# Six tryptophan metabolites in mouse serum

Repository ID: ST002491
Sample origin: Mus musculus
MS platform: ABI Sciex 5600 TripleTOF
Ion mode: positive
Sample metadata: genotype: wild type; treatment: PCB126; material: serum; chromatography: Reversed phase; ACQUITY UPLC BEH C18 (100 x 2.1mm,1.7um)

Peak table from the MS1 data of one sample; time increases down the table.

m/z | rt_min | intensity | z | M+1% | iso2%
237.109 | 8.75 | 4.3e2 | - | - | -
655.389 | 8.75 | 4.3e2 | - | - | -
633.387 | 8.75 | 4.2e2 | - | - | -
330.197 | 8.75 | 4.2e2 | - | - | -
650.430 | 8.75 | 4.0e2 | - | - | -
193.122 | 8.75 | 3.4e2 | - | - | -
612.403 | 8.75 | 3.2e2 | - | - | -
294.196 | 8.75 | 3.0e2 | - | - | -
211.133 | 8.75 | 2.1e2 | - | - | -
235.130 | 8.75 | 1.5e2 | - | - | -
375.237 | 8.79 | 7.7e2 | - | - | -
515.343 | 8.79 | 4.2e2 | - | - | -
195.100 | 8.79 | 3.7e2 | - | - | -
440.286 | 8.79 | 2.3e2 | - | - | -
295.153 | 8.83 | 1.3e3 | - | - | -
459.256 | 8.83 | 7.8e2 | - | - | -
353.250 | 8.83 | 2.6e2 | - | - | -
56.012 | 8.83 | 1.9e2 | - | - | -
537.325 | 8.87 | 1.7e3 | 1 | 55 | -
532.369 | 8.87 | 8.8e2 | - | - | -
209.116 | 8.87 | 7.1e2 | - | - | -
369.199 | 8.87 | 4.8e2 | - | - | -
299.111 | 8.87 | 2.2e2 | - | - | -
184.986 | 8.87 | 2.2e2 | - | - | -
215.089 | 8.87 | 1.9e2 | - | - | -
257.102 | 8.87 | 1.6e2 | - | - | -
516.301 | 8.91 | 1.4e3 | - | - | -
122.964 | 8.91 | 1.1e3 | - | - | -
727.483 | 8.91 | 8.6e2 | - | - | -
517.300 | 8.91 | 8.1e2 | - | - | -
538.280 | 8.91 | 7.4e2 | - | - | -
251.163 | 8.91 | 6.4e2 | - | - | -
556.368 | 8.91 | 5.5e2 | - | - | -
658.476 | 8.91 | 5.4e2 | - | - | -
449.273 | 8.91 | 4.3e2 | - | - | -
371.102 | 8.91 | 4.3e2 | - | - | -
649.416 | 8.91 | 4.2e2 | - | - | -
84.959 | 8.91 | 4.0e2 | - | - | -
417.166 | 8.91 | 3.6e2 | - | - | -
444.317 | 8.91 | 3.5e2 | - | - | -
405.286 | 8.91 | 3.5e2 | - | - | -
392.287 | 8.91 | 3.4e2 | - | - | -
249.111 | 8.91 | 2.9e2 | - | - | -
216.129 | 8.91 | 2.9e2 | - | - | -
125.986 | 8.91 | 2.9e2 | - | - | -
355.176 | 8.91 | 2.9e2 | - | - | -
313.906 | 8.91 | 2.6e2 | - | - | -
158.154 | 8.91 | 2.3e2 | - | - | -
197.117 | 8.91 | 2.2e2 | - | - | -
424.291 | 8.91 | 2.2e2 | - | - | -
128.970 | 8.91 | 2.1e2 | - | - | -
480.278 | 8.95 | 1.2e3 | 1 | 48 | -
462.266 | 8.95 | 3.6e2 | - | - | -
531.174 | 8.95 | 1.7e2 | - | - | -
137.964 | 8.95 | 1.5e2 | - | - | -
643.184 | 8.99 | 1.4e3 | - | - | -
641.187 | 8.99 | 1.3e3 | - | - | -
559.369 | 8.99 | 3.6e2 | - | - | -
460.261 | 8.99 | 2.6e2 | - | - | -
554.363 | 8.99 | 2.3e2 | - | - | -
300.151 | 8.99 | 2.2e2 | - | - | -
829.552 | 8.99 | 2.1e2 | - | - | -
579.412 | 8.99 | 2.1e2 | - | - | -
308.209 | 8.99 | 2.0e2 | - | - | -
90.507 | 8.99 | 1.7e2 | - | - | -
485.357 | 8.99 | 1.2e2 | - | - | -
581.351 | 9.03 | 1.5e3 | 1 | 51 | -
419.261 | 9.03 | 1.1e3 | 1 | 39 | -
576.395 | 9.03 | 8.2e2 | 1 | 50 | -
801.556 | 9.03 | 5.1e2 | - | - | -
715.519 | 9.03 | 3.8e2 | - | - | -
302.166 | 9.03 | 3.7e2 | - | - | -
208.944 | 9.03 | 3.1e2 | - | - | -
481.335 | 9.03 | 2.7e2 | - | - | -
561.365 | 9.03 | 2.7e2 | - | - | -
324.239 | 9.03 | 2.7e2 | - | - | -
437.275 | 9.03 | 2.3e2 | - | - | -
504.321 | 9.03 | 2.2e2 | - | - | -
357.225 | 9.03 | 2.1e2 | - | - | -
255.058 | 9.03 | 1.9e2 | - | - | -
275.889 | 9.03 | 1.9e2 | - | - | -
568.380 | 9.03 | 1.7e2 | - | - | -
586.413 | 9.07 | 5.8e2 | - | - | -
414.305 | 9.07 | 5.0e2 | - | - | -
396.262 | 9.07 | 4.9e2 | - | - | -
403.229 | 9.07 | 4.1e2 | - | - | -
498.327 | 9.07 | 4.1e2 | - | - | -
271.117 | 9.07 | 4.0e2 | - | - | -
397.278 | 9.07 | 3.7e2 | - | - | -
658.486 | 9.07 | 3.5e2 | - | - | -
498.363 | 9.07 | 3.1e2 | - | - | -
222.148 | 9.07 | 3.0e2 | - | - | -
548.348 | 9.07 | 3.0e2 | - | - | -
821.370 | 9.07 | 2.9e2 | - | - | -
319.212 | 9.07 | 2.6e2 | - | - | -
163.076 | 9.07 | 2.4e2 | - | - | -
325.164 | 9.07 | 2.2e2 | - | - | -
277.099 | 9.07 | 2.0e2 | - | - | -
256.123 | 9.07 | 1.8e2 | - | - | -
145.955 | 9.07 | 1.6e2 | - | - | -
393.211 | 9.07 | 1.4e2 | - | - | -
283.116 | 9.11 | 7.5e2 | - | - | -
139.112 | 9.11 | 4.0e2 | - | - | -
337.161 | 9.15 | 2.7e2 | - | - | -
277.142 | 9.19 | 3.2e2 | - | - | -
985.755 | 9.19 | 1.9e2 | - | - | -
463.287 | 9.23 | 1.3e3 | 1 | 26 | -
875.109 | 9.23 | 1.2e3 | - | - | -
625.377 | 9.23 | 1.1e3 | 1 | 38 | -
874.982 | 9.23 | 9.6e2 | - | - | -
620.420 | 9.23 | 6.9e2 | - | - | -
999.833 | 9.23 | 6.0e2 | - | - | -
874.736 | 9.23 | 5.7e2 | 2 | 161 | -
458.333 | 9.23 | 5.5e2 | - | - | -
281.137 | 9.23 | 5.4e2 | - | - | -
777.648 | 9.23 | 5.1e2 | 3 | 156 | -
999.689 | 9.23 | 5.0e2 | - | - | -
603.393 | 9.23 | 3.1e2 | - | - | -
312.217 | 9.23 | 3.0e2 | - | - | -
589.355 | 9.23 | 2.4e2 | - | - | -
513.349 | 9.23 | 1.7e2 | - | - | -
241.180 | 9.27 | 2.2e3 | - | - | -
976.251 | 9.27 | 2.1e3 | - | - | -
854.471 | 9.27 | 1.7e3 | - | - | -
223.169 | 9.27 | 1.5e3 | - | - | -
975.537 | 9.27 | 1.4e3 | - | - | -
759.642 | 9.27 | 1.4e3 | - | - | -
853.591 | 9.27 | 1.4e3 | 1 | 66 | -
758.975 | 9.27 | 1.3e3 | - | - | -
683.474 | 9.27 | 1.2e3 | - | - | -
976.395 | 9.27 | 1.1e3 | - | - | -
683.577 | 9.27 | 1.1e3 | - | - | -
874.860 | 9.27 | 1.0e3 | 2 | 61 | -
975.397 | 9.27 | 9.9e2 | - | - | -
777.874 | 9.27 | 9.7e2 | 3 | 84 | -
777.764 | 9.27 | 9.2e2 | 3 | 85 | -
758.862 | 9.27 | 8.9e2 | - | - | -
569.145 | 9.27 | 8.9e2 | - | - | -
547.345 | 9.27 | 8.4e2 | - | - | -
683.278 | 9.27 | 7.4e2 | - | - | -
387.201 | 9.27 | 7.2e2 | - | - | -
700.186 | 9.27 | 6.8e2 | - | - | -
983.526 | 9.27 | 6.4e2 | - | - | -
140.068 | 9.27 | 6.0e2 | - | - | -
700.490 | 9.27 | 6.0e2 | - | - | -
244.124 | 9.27 | 5.3e2 | - | - | -
327.143 | 9.27 | 5.0e2 | - | - | -
241.884 | 9.27 | 4.7e2 | - | - | -
757.530 | 9.27 | 4.6e2 | - | - | -
621.254 | 9.27 | 4.5e2 | - | - | -
649.414 | 9.27 | 4.4e2 | - | - | -
622.420 | 9.27 | 4.0e2 | - | - | -
691.427 | 9.27 | 3.8e2 | - | - | -
354.249 | 9.27 | 3.7e2 | - | - | -
324.234 | 9.27 | 3.7e2 | - | - | -
490.305 | 9.27 | 3.6e2 | - | - | -
441.304 | 9.27 | 3.5e2 | - | - | -
650.420 | 9.27 | 3.4e2 | - | - | -
267.160 | 9.27 | 2.9e2 | - | - | -
672.452 | 9.27 | 2.8e2 | - | - | -
361.228 | 9.27 | 2.7e2 | - | - | -
305.160 | 9.27 | 2.7e2 | - | - | -
314.165 | 9.27 | 2.6e2 | - | - | -
85.941 | 9.27 | 2.4e2 | - | - | -
446.280 | 9.27 | 2.3e2 | - | - | -
860.710 | 9.27 | 2.1e2 | - | - | -
223.133 | 9.27 | 2.1e2 | - | - | -
69.993 | 9.27 | 1.8e2 | - | - | -
683.378 | 9.31 | 1.1e3 | - | - | -
567.150 | 9.31 | 7.4e2 | - | - | -
683.679 | 9.31 | 5.4e2 | - | - | -
451.290 | 9.31 | 2.1e2 | - | - | -
637.452 | 9.31 | 2.0e2 | - | - | -
324.186 | 9.31 | 2.0e2 | - | - | -
463.327 | 9.31 | 1.6e2 | - | - | -
669.405 | 9.39 | 6.5e2 | - | - | -
249.110 | 9.39 | 3.2e2 | - | - | -
55.008 | 9.39 | 2.7e2 | - | - | -
531.314 | 9.39 | 2.4e2 | - | - | -
181.122 | 9.39 | 2.1e2 | - | - | -
211.133 | 9.39 | 1.8e2 | - | - | -
507.314 | 9.43 | 1.2e3 | 1 | 53 | -
502.359 | 9.43 | 7.4e2 | - | - | -
412.291 | 9.43 | 5.6e2 | - | - | -
279.158 | 9.43 | 3.1e2 | - | - | -
67.022 | 9.43 | 2.8e2 | - | - | -
294.196 | 9.43 | 2.7e2 | - | - | -
237.148 | 9.43 | 2.3e2 | - | - | -
857.596 | 9.43 | 2.2e2 | - | - | -
556.406 | 9.43 | 1.2e2 | - | - | -
315.178 | 9.47 | 1.9e3 | - | - | -
664.448 | 9.47 | 9.2e2 | - | - | -
528.372 | 9.47 | 5.9e2 | - | - | -
496.274 | 9.47 | 5.3e2 | - | - | -
379.231 | 9.47 | 5.1e2 | - | - | -
403.228 | 9.47 | 4.5e2 | - | - | -
89.940 | 9.47 | 4.4e2 | - | - | -
143.959 | 9.47 | 4.1e2 | - | - | -
55.934 | 9.47 | 4.1e2 | - | - | -
360.208 | 9.47 | 3.8e2 | - | - | -
